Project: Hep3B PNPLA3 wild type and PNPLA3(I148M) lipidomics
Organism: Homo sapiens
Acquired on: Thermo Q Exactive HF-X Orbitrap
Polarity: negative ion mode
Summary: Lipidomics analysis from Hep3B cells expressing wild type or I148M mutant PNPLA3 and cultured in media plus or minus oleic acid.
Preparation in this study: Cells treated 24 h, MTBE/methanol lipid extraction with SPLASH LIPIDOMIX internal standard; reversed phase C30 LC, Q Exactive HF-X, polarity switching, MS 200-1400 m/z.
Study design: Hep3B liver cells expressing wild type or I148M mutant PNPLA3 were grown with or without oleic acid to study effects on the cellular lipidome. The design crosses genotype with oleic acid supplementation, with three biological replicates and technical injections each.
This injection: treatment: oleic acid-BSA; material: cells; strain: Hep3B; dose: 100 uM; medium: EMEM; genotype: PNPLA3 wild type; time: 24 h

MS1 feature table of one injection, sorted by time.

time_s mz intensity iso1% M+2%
862 1582.2356 9.2e4 - -
862 968.5213 7.9e4 - -
862 523.5094 7.3e4 - -
862 537.5256 7.2e4 - -
862 302.8310 7.1e4 - -
862 991.6386 5.7e4 - -
863 795.6365 3.7e5 - -
863 1646.2323 1.9e5 95 59
863 1643.2684 1.2e5 131 -
863 985.6162 1.0e5 - -
863 1622.2214 1.0e5 - -
863 1600.1490 9.7e4 - -
863 764.3759 8.3e4 - -
863 727.6480 8.2e4 - -
863 833.0434 8.1e4 - -
863 776.8438 6.4e4 - -
863 297.1621 5.7e4 - -
864 1516.1312 2.3e5 125 58
864 214.4688 2.2e5 - -
864 481.3322 1.5e5 35 -
864 833.0616 9.2e4 - -
864 214.6562 6.7e4 - -
864 1627.1672 1.2e5 - -
864 839.6552 1.0e5 - -
864 819.5943 9.4e4 - -
865 214.4717 2.1e5 - -
865 1621.2176 2.0e5 - -
865 738.6724 1.9e5 - -
865 1555.2153 1.9e5 82 -
865 750.5102 1.5e5 - -
865 796.5676 1.3e5 - -
865 1513.1009 1.1e5 - -
865 825.6499 8.4e4 - -
866 858.5462 2.6e5 - -
866 744.1852 1.9e5 - -
866 796.6426 1.8e5 - -
866 828.5173 1.6e5 53 -
866 1506.1481 1.2e5 90 -
866 1601.1530 1.1e5 - -
866 850.6002 9.9e4 - -
866 751.5279 7.7e4 - -
867 799.6083 2.2e5 - -
867 844.6002 2.0e5 - -
867 612.5587 1.2e5 - -
867 802.5168 5.8e4 - -
868 817.5801 3.6e5 64 -
868 917.6150 2.9e5 62 -
868 803.5851 1.7e5 - -
868 473.2824 1.5e5 - -
868 942.4998 1.3e5 - -
868 948.5177 1.0e5 - -
868 208.1572 7.0e4 - -
869 888.5740 3.4e5 35 -
869 776.5601 2.6e5 - -
869 832.5153 1.9e5 - -
869 1449.8430 1.6e5 63 -
869 694.6000 1.3e5 52 -
869 715.6122 7.3e4 - -
869 779.5635 7.2e4 - -
869 221.1544 7.0e4 - -
869 833.0304 6.9e4 - -
870 928.6171 1.7e5 - -
870 829.5973 1.5e5 - -
870 832.1673 9.1e4 - -
870 702.5882 8.0e4 - -
870 989.5840 6.7e4 - -
870 964.5709 6.2e4 - -
870 242.1759 5.7e4 - -
872 790.5592 1.1e5 - -
872 942.5742 8.1e4 - -
872 947.5898 6.8e4 - -
872 1644.2703 6.4e4 - -
872 1594.1991 5.6e4 - -
872 840.6717 4.3e4 - -
873 968.5824 3.5e5 46 18
873 963.5686 1.4e5 - -
873 1148.7694 1.2e5 55 -
873 916.5704 1.1e5 - -
873 833.5180 8.9e4 - -
873 1262.7601 8.4e4 - -
873 786.5290 5.4e4 - -
873 1688.2015 5.1e4 - -
873 824.5806 6.9e4 - -
873 1104.5564 6.0e4 - -
873 870.6210 4.7e4 - -
873 1063.5877 4.2e4 - -
873 900.5423 4.2e4 - -
873 986.6250 4.0e4 - -
873 645.1496 3.9e4 - -
874 688.5891 1.7e5 43 -
874 756.5774 1.0e5 54 -
874 991.6348 6.4e4 - -
874 898.5821 5.6e4 - -
874 757.6465 4.5e4 - -
875 1036.5693 1.3e5 58 -
875 810.5292 7.2e4 - -
875 1098.5395 6.3e4 56 -
875 840.5707 4.5e4 - -
876 1452.8938 9.9e4 68 -
876 917.5774 6.6e4 - -
